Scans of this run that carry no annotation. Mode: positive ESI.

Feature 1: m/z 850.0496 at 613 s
MAJOR (> 33 %): 808.003, 850.041
MODERATE (8–33 %): 151.111, 184.073, 651.528, 788.518, 809.003
MINOR (≤ 8 %): 82.070, 245.932, 268.137, 358.320, 361.208, 399.255, 431.948, 591.545, 675.947, 708.456, 799.476, 801.510, 846.483, 846.681, 847.594

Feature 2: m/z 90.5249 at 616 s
MAJOR (> 33 %): 78.999, 87.003, 88.003
MODERATE (8–33 %): 77.999, 79.999, 83.996, 88.020, 88.090

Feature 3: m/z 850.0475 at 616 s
MAJOR (> 33 %): 807.999
MODERATE (8–33 %): 184.073, 543.952, 809.009, 850.044
MINOR (≤ 8 %): 102.056, 117.071, 153.125, 165.928, 239.136, 245.120, 269.030, 341.303, 379.751, 396.321, 451.959, 563.960, 583.974, 603.536, 627.545, 807.894, 846.481

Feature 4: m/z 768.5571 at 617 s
MAJOR (> 33 %): 184.071, 627.530, 766.536, 768.556
MODERATE (8–33 %): 164.008, 593.546, 625.519, 628.534, 765.542
MINOR (≤ 8 %): 104.106, 120.963, 137.060, 203.187, 204.087, 341.305, 361.278, 366.143, 577.509, 592.539, 603.532, 629.535, 723.508

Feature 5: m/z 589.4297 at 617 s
MAJOR (> 33 %): 589.432
MODERATE (8–33 %): 105.013
MINOR (≤ 8 %): 89.057, 99.080, 153.072, 155.178, 193.139, 207.101, 239.237, 255.981, 379.230, 396.012, 413.275, 424.283, 425.799, 433.789, 436.758, 472.382, 517.049, 518.659, 542.231, 557.106

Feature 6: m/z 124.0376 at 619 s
MAJOR (> 33 %): 124.038
MINOR (≤ 8 %): 80.049, 100.032, 100.937, 113.964, 115.966, 116.972

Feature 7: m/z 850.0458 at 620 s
MAJOR (> 33 %): 184.071, 808.004, 850.051
MODERATE (8–33 %): 319.928, 651.531, 788.543, 809.009, 848.542
MINOR (≤ 8 %): 182.105, 236.957, 313.956, 374.102, 388.254, 408.997, 479.734, 507.297, 573.496, 670.811, 686.062, 808.970, 846.513, 847.878

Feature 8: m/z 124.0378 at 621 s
MAJOR (> 33 %): 124.037
MINOR (≤ 8 %): 106.031, 113.950, 115.962, 116.971, 121.009

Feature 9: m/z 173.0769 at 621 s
MAJOR (> 33 %): 173.076
MODERATE (8–33 %): 113.941, 131.925, 133.930, 149.954, 151.939, 155.967, 157.058, 167.974
MINOR (≤ 8 %): 90.976, 152.960

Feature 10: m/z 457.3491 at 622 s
MAJOR (> 33 %): 457.349
MINOR (≤ 8 %): 85.028, 85.102, 144.105, 176.977, 177.018, 190.027, 250.193, 284.854, 289.968, 313.199, 360.433, 379.751, 390.366, 397.327, 401.145, 414.260, 414.759, 423.359, 445.257, 455.355, 455.410

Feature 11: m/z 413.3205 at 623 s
MAJOR (> 33 %): 413.325
MODERATE (8–33 %): 337.207
MINOR (≤ 8 %): 86.097, 123.115, 136.928, 154.938, 200.994, 293.862, 305.229, 319.193, 336.168, 341.232, 359.830, 363.225, 371.161, 371.278, 391.749, 392.256, 392.752, 394.257, 411.180, 411.764

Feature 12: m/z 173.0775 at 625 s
MAJOR (> 33 %): 173.076
MODERATE (8–33 %): 109.101, 132.959
MINOR (≤ 8 %): 92.966, 142.952

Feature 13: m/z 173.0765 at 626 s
MAJOR (> 33 %): 173.076
MODERATE (8–33 %): 133.927, 148.940, 149.959
MINOR (≤ 8 %): 90.900, 130.061, 130.084, 130.967, 131.929, 132.101, 148.978, 150.017, 151.042

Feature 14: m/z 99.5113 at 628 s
MAJOR (> 33 %): 88.003
MODERATE (8–33 %): 74.935, 78.000, 83.984, 87.004, 88.999, 96.999, 97.028, 97.999

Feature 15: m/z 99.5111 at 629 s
MAJOR (> 33 %): 88.004, 97.008
MODERATE (8–33 %): 79.997, 89.951, 90.947, 92.999

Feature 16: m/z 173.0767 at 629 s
MAJOR (> 33 %): 173.078
MODERATE (8–33 %): 131.927, 143.938, 146.991, 151.937, 157.055
MINOR (≤ 8 %): 125.965, 149.965

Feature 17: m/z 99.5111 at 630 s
MAJOR (> 33 %): 87.004, 88.006, 97.007
MODERATE (8–33 %): 78.995, 88.996, 96.009, 97.084, 97.998

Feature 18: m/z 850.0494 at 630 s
MAJOR (> 33 %): 808.002, 850.042
MODERATE (8–33 %): 184.071, 651.534, 673.526, 675.990, 807.903
MINOR (≤ 8 %): 86.093, 136.931, 185.077, 234.968, 264.046, 265.994, 385.278, 441.218, 471.956, 507.366, 577.521, 652.546, 788.510, 809.000, 846.505

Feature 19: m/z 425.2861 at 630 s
MAJOR (> 33 %): 425.285
MINOR (≤ 8 %): 136.931, 164.021, 171.027, 184.072, 187.005, 197.012, 233.907, 260.246, 263.256, 264.845, 268.939, 269.804, 298.775, 301.142, 320.202, 325.797, 357.887, 363.221, 371.209, 382.713, 423.323

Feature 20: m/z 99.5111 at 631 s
MAJOR (> 33 %): 88.003, 97.008
MODERATE (8–33 %): 78.999, 82.064, 88.024, 89.000, 93.003, 98.005

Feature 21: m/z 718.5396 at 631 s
MAJOR (> 33 %): 184.072, 577.516, 578.524, 718.542
MODERATE (8–33 %): 579.527
MINOR (≤ 8 %): 139.110, 155.009, 181.047, 184.036, 189.104, 230.752, 239.234, 265.243, 280.259, 313.272, 454.289, 556.640, 574.455, 576.687, 580.529, 640.854, 716.567

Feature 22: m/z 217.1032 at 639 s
MAJOR (> 33 %): 217.103
MODERATE (8–33 %): 111.082, 117.959, 133.926, 135.925, 151.936, 174.954, 176.957, 177.092, 201.073
MINOR (≤ 8 %): 84.957, 134.925, 153.931, 200.961

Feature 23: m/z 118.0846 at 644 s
MAJOR (> 33 %): 118.083
MODERATE (8–33 %): 116.971, 117.958, 118.120

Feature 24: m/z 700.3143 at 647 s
MAJOR (> 33 %): 184.072, 659.287
MODERATE (8–33 %): 660.290
MINOR (≤ 8 %): 86.095, 124.997, 184.012, 185.071, 260.999, 300.065, 337.022, 393.077, 400.484, 450.978, 581.250, 582.245, 591.549, 624.157, 637.299, 638.321, 659.438, 661.295, 689.957

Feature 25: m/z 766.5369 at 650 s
MAJOR (> 33 %): 184.072, 577.522, 591.537, 592.538, 625.519, 627.536, 766.542
MODERATE (8–33 %): 164.009, 185.074, 313.268, 339.294, 341.297, 578.531, 579.523, 626.522, 628.534, 707.494, 763.521, 763.610, 764.545
MINOR (≤ 8 %): 120.965, 146.980

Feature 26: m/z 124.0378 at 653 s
MAJOR (> 33 %): 124.037
MINOR (≤ 8 %): 84.042, 95.082, 107.052, 116.968

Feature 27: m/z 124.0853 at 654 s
MAJOR (> 33 %): 124.086
MINOR (≤ 8 %): 80.048, 115.952, 116.970

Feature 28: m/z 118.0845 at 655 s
MAJOR (> 33 %): 118.085
MODERATE (8–33 %): 116.967, 117.959
MINOR (≤ 8 %): 117.976, 118.054

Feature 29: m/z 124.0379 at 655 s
MAJOR (> 33 %): 124.038
MINOR (≤ 8 %): 78.038, 80.044, 113.963, 116.970

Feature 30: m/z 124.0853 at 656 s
MAJOR (> 33 %): 124.086
MINOR (≤ 8 %): 115.965, 116.971

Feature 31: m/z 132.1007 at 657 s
MAJOR (> 33 %): 86.094, 98.007, 111.018, 121.965, 132.099
MODERATE (8–33 %): 78.999, 85.942, 92.003, 97.009, 100.010, 101.003, 115.963, 116.969, 120.025, 121.020

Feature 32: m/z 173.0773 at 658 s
MAJOR (> 33 %): 173.075
MODERATE (8–33 %): 131.927, 133.104, 134.082, 155.973
MINOR (≤ 8 %): 145.963, 154.964

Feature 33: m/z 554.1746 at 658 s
MAJOR (> 33 %): 223.062, 371.100
MODERATE (8–33 %): 207.030, 225.041, 266.998, 281.050, 285.008, 297.081, 299.059, 355.068, 372.099, 373.098
MINOR (≤ 8 %): 208.030, 224.060, 226.049, 227.034, 282.048, 300.061, 301.056, 356.066, 357.067, 374.090

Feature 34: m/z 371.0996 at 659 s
MAJOR (> 33 %): 266.998, 285.007, 355.069, 356.070
MODERATE (8–33 %): 86.103, 91.057, 124.083, 133.013, 149.041, 168.056, 248.987, 249.985, 268.982, 282.049, 286.009, 293.041, 295.139, 355.973, 359.135, 369.262, 369.294, 371.104

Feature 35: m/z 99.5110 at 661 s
MAJOR (> 33 %): 88.004, 89.002, 97.008, 98.003
MODERATE (8–33 %): 79.000, 83.999

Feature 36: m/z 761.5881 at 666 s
MAJOR (> 33 %): 184.072
MODERATE (8–33 %): 577.520, 625.518, 758.563, 761.587
MINOR (≤ 8 %): 125.000, 146.981, 185.075, 265.250, 339.290, 552.503, 553.509, 575.496, 576.491, 578.518, 591.539, 592.543, 626.523, 699.480, 757.554, 759.572, 759.633

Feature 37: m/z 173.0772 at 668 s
MAJOR (> 33 %): 173.078
MODERATE (8–33 %): 127.978, 130.055, 140.105, 146.071
MINOR (≤ 8 %): 86.079, 132.928, 133.925, 150.960, 155.966, 166.961

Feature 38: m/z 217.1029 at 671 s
MAJOR (> 33 %): 217.104
MODERATE (8–33 %): 94.063, 139.988, 153.934, 174.949, 193.995, 195.116
MINOR (≤ 8 %): 101.079, 120.081, 133.921, 161.095, 177.124, 200.023

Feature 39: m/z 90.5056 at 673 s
MAJOR (> 33 %): 88.002, 88.499
MODERATE (8–33 %): 83.991

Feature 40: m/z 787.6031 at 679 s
MAJOR (> 33 %): 184.072
MODERATE (8–33 %): 146.981, 783.575, 784.580, 785.583, 787.604
MINOR (≤ 8 %): 86.095, 124.997, 147.980, 185.075, 186.080, 195.002, 478.330, 578.528, 579.527, 599.500, 600.506, 601.517, 603.535, 724.493, 725.506, 785.531

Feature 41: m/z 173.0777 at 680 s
MAJOR (> 33 %): 173.075
MODERATE (8–33 %): 129.921, 153.960, 154.961, 170.911
MINOR (≤ 8 %): 87.088, 130.933

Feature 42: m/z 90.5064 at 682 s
MAJOR (> 33 %): 79.000, 88.003
MODERATE (8–33 %): 77.997, 89.001

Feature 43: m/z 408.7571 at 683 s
MAJOR (> 33 %): 86.093, 168.995, 181.059, 197.941, 199.033, 213.013, 236.988, 237.120, 264.194, 304.183, 310.185, 328.192, 331.152, 331.223, 332.046, 339.184, 354.202, 355.190, 357.193, 368.346, 368.407, 391.351

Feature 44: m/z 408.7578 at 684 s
MAJOR (> 33 %): 174.980, 181.029, 181.053, 183.043, 184.074, 189.015, 190.997, 199.018, 203.021, 219.018, 230.034, 273.974, 295.689, 314.208, 331.180, 339.183, 340.189, 354.212, 355.207, 357.192, 372.339, 395.766

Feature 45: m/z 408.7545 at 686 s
MAJOR (> 33 %): 86.096, 142.997, 153.020, 162.999, 170.995, 185.010, 201.021, 203.016, 212.966, 234.971, 313.200, 331.209, 336.187, 339.180, 340.179, 354.185, 355.190, 357.195, 386.766, 388.000, 391.132, 407.222

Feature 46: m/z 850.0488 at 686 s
MAJOR (> 33 %): 184.070, 671.507, 795.507, 808.005, 850.043
MODERATE (8–33 %): 146.979, 385.280, 431.954, 478.333, 577.515, 649.522, 672.487, 675.983, 685.654, 723.495, 782.563, 783.568, 783.607, 809.002, 846.586, 846.636, 848.539

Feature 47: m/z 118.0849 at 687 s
MAJOR (> 33 %): 118.085
MODERATE (8–33 %): 116.966, 117.958
MINOR (≤ 8 %): 118.010, 118.121

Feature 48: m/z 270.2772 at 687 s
MAJOR (> 33 %): 270.278
MODERATE (8–33 %): 99.118, 226.994
MINOR (≤ 8 %): 173.079, 229.147, 251.196

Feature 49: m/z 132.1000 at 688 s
MAJOR (> 33 %): 86.096, 111.018, 132.099
MODERATE (8–33 %): 79.993, 97.009, 100.011, 106.017, 112.017
MINOR (≤ 8 %): 121.963, 126.969

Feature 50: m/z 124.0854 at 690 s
MAJOR (> 33 %): 124.086
MINOR (≤ 8 %): 80.043, 115.948, 115.966

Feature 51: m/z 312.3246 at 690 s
MAJOR (> 33 %): 312.324
MODERATE (8–33 %): 169.052, 310.313
MINOR (≤ 8 %): 154.040, 202.930, 237.100, 252.199, 252.853, 259.144, 260.863, 270.274, 310.149

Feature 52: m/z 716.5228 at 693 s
MAJOR (> 33 %): 184.072, 575.504, 576.504, 675.266, 716.526
MODERATE (8–33 %): 407.146, 577.516, 676.276, 677.291
MINOR (≤ 8 %): 146.096, 156.101, 162.133, 176.982, 185.053, 188.101, 219.205, 277.006, 293.805, 313.271, 339.288, 578.523, 713.477

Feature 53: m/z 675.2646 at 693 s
MAJOR (> 33 %): 675.265
MODERATE (8–33 %): 133.081, 173.149, 184.071, 213.010, 230.146, 313.259, 364.259, 385.369, 392.329, 408.150, 413.360, 465.230, 484.375, 489.246, 536.491, 618.824, 654.412, 671.737, 672.702, 673.331, 673.465

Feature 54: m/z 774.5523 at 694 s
MAJOR (> 33 %): 184.072
MODERATE (8–33 %): 385.272, 772.583, 774.549
MINOR (≤ 8 %): 86.096, 107.085, 133.097, 164.004, 166.063, 185.076, 187.145, 390.270, 599.497, 629.550, 630.561, 631.564, 633.504, 693.987, 760.581, 761.589, 770.585, 771.563

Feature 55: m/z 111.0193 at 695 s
MAJOR (> 33 %): 88.003, 97.008, 109.020
MODERATE (8–33 %): 78.996, 83.997, 98.003, 100.013, 106.014

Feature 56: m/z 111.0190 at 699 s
MAJOR (> 33 %): 88.004, 97.009, 100.012
MODERATE (8–33 %): 78.999, 83.998, 97.999, 106.014, 109.019
MINOR (≤ 8 %): 93.002, 98.998

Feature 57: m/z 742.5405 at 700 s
MAJOR (> 33 %): 184.072, 601.520, 602.521, 605.549, 742.542
MODERATE (8–33 %): 603.530, 604.537, 740.559
MINOR (≤ 8 %): 95.083, 123.119, 135.118, 146.981, 245.233, 263.232, 265.257, 280.157, 306.274, 308.290, 339.286, 606.549, 683.504, 739.534

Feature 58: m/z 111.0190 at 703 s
MAJOR (> 33 %): 78.998, 83.996, 88.003, 97.009, 100.013, 109.016
MODERATE (8–33 %): 87.002, 87.985, 89.002, 106.004

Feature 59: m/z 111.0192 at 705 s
MAJOR (> 33 %): 78.998, 88.002, 97.009
MODERATE (8–33 %): 89.000, 91.002, 100.010, 106.015, 107.012, 111.021

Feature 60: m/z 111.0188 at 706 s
MAJOR (> 33 %): 78.997, 88.004
MODERATE (8–33 %): 79.999, 89.001, 97.002, 98.996, 100.012, 100.997, 106.011, 109.013

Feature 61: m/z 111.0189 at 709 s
MAJOR (> 33 %): 88.003, 97.008
MODERATE (8–33 %): 78.998, 79.996, 89.005, 93.000, 98.005, 98.995, 109.016

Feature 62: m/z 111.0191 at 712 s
MAJOR (> 33 %): 88.005, 97.009
MODERATE (8–33 %): 78.972, 78.999, 79.993, 83.995, 85.000, 91.006, 94.040, 100.016, 101.012, 106.016
MINOR (≤ 8 %): 79.094, 109.019

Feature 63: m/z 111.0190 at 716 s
MAJOR (> 33 %): 78.998, 88.002, 109.019
MODERATE (8–33 %): 87.006, 94.024, 106.012, 106.997, 109.040

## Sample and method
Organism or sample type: Mus musculus
Acquired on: Bruker impact HD (Q-TOF)
Study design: Untargeted metabolomics of maternal and fetal samples from mice at embryonic day 15.5 in a maternal immune stimulation (MIA) pregnancy model.
Sample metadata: time: embryonic day 15.5
Project: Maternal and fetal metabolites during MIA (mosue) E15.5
